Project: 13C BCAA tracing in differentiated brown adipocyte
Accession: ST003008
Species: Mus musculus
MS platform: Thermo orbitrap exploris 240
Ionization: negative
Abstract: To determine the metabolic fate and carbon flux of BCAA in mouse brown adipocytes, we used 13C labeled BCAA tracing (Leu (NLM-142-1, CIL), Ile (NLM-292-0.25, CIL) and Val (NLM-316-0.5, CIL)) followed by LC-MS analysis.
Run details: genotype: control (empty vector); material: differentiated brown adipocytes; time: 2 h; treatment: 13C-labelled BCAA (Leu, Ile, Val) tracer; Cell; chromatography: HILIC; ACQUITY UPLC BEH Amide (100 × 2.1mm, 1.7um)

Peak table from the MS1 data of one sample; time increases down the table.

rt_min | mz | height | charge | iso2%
8.10 | 176.9570 | 1.7e5 | - | -
8.10 | 258.9601 | 1.6e5 | - | -
8.10 | 233.9520 | 1.2e5 | - | -
8.10 | 328.9405 | 1.2e5 | - | -
8.10 | 311.9292 | 1.0e5 | 1 | -
8.10 | 370.9239 | 9.4e4 | - | -
8.10 | 406.9174 | 8.8e4 | - | -
8.10 | 234.9493 | 7.5e4 | - | -
8.10 | 312.9268 | 7.4e4 | - | -
8.11 | 192.0231 | 9.2e5 | - | -
8.11 | 338.0666 | 2.7e5 | - | -
8.11 | 194.0297 | 1.6e5 | - | -
8.11 | 362.0502 | 8.1e4 | - | -
8.11 | 274.9341 | 7.8e4 | - | -
8.13 | 196.9761 | 6.6e5 | - | -
8.13 | 247.0572 | 2.9e5 | - | -
8.13 | 229.0466 | 7.0e4 | - | -
8.14 | 233.9571 | 8.0e4 | - | -
8.14 | 282.9578 | 7.5e4 | - | -
8.16 | 577.0117 | 2.3e5 | - | -
8.16 | 317.0281 | 2.1e5 | - | -
8.16 | 178.9727 | 1.9e5 | - | -
8.16 | 191.0153 | 1.1e5 | - | -
8.16 | 158.9935 | 9.7e4 | - | -
8.16 | 505.9790 | 7.9e4 | - | -
8.17 | 412.0683 | 1.3e5 | - | -
8.17 | 112.0517 | 9.0e4 | - | -
8.18 | 111.0088 | 3.9e5 | - | -
8.18 | 173.0091 | 1.8e5 | - | -
8.20 | 101.0244 | 3.9e5 | - | -
8.20 | 402.9946 | 2.8e5 | - | -
8.20 | 189.0042 | 1.4e5 | - | -
8.20 | 184.0017 | 1.2e5 | - | -
8.20 | 218.9466 | 9.6e4 | - | -
8.20 | 289.1155 | 9.2e4 | - | -
8.21 | 96.9696 | 6.5e5 | - | -
8.21 | 441.0329 | 1.4e5 | - | -
8.21 | 292.9947 | 9.2e4 | - | -
8.21 | 259.9707 | 8.8e4 | - | -
8.21 | 112.0122 | 7.8e4 | - | -
